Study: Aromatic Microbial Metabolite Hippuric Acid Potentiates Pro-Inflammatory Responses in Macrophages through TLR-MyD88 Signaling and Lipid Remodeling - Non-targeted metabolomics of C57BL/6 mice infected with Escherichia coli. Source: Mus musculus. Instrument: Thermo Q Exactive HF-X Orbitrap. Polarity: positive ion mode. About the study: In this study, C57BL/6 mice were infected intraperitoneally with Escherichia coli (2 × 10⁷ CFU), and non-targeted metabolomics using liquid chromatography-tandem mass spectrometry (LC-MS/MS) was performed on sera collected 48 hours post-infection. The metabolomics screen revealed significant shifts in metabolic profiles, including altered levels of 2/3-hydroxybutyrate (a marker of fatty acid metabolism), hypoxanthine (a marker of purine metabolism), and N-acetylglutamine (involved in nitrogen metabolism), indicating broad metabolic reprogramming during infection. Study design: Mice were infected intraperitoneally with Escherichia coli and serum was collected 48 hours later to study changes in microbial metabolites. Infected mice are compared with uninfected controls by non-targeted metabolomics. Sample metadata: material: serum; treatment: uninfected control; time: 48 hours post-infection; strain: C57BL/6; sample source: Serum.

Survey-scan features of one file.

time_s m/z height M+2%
577 200.1034 5.6e5 -
577 175.4260 3.8e5 -
578 116.0709 6.4e6 -
578 351.1992 5.9e6 -
578 177.1005 4.4e6 -
578 160.0738 1.1e6 -
578 158.0929 5.9e5 -
578 130.0978 5.7e5 -
578 373.1812 3.8e5 -
578 246.1453 3.7e5 -
578 97.0763 3.4e5 -
578 96.0447 3.0e5 -
578 683.6187 2.9e5 -
578 174.1130 2.9e5 -
579 198.0854 5.9e6 -
579 133.0975 1.7e6 -
579 298.1015 1.2e6 -
579 214.0594 5.4e5 -
579 332.1933 4.7e5 -
579 642.6603 4.5e5 -
579 692.4486 4.4e5 -
579 142.0503 4.2e5 -
580 159.0807 1.1e6 -
580 176.1200 6.3e5 -
580 159.0611 4.7e5 -
580 254.0808 3.2e5 -
580 726.0932 2.6e5 -
581 59.0607 5.1e6 -
581 134.0452 4.3e6 -
581 195.1233 2.3e6 -
581 176.0841 1.1e6 -
581 159.0799 7.7e5 -
581 176.1244 4.8e5 -
581 332.1570 4.0e5 -
581 101.0237 3.7e5 -
582 122.0815 6.2e6 -
582 176.1089 1.9e6 -
582 176.1105 8.5e5 -
582 241.1552 6.2e5 -
582 240.1429 6.1e5 -
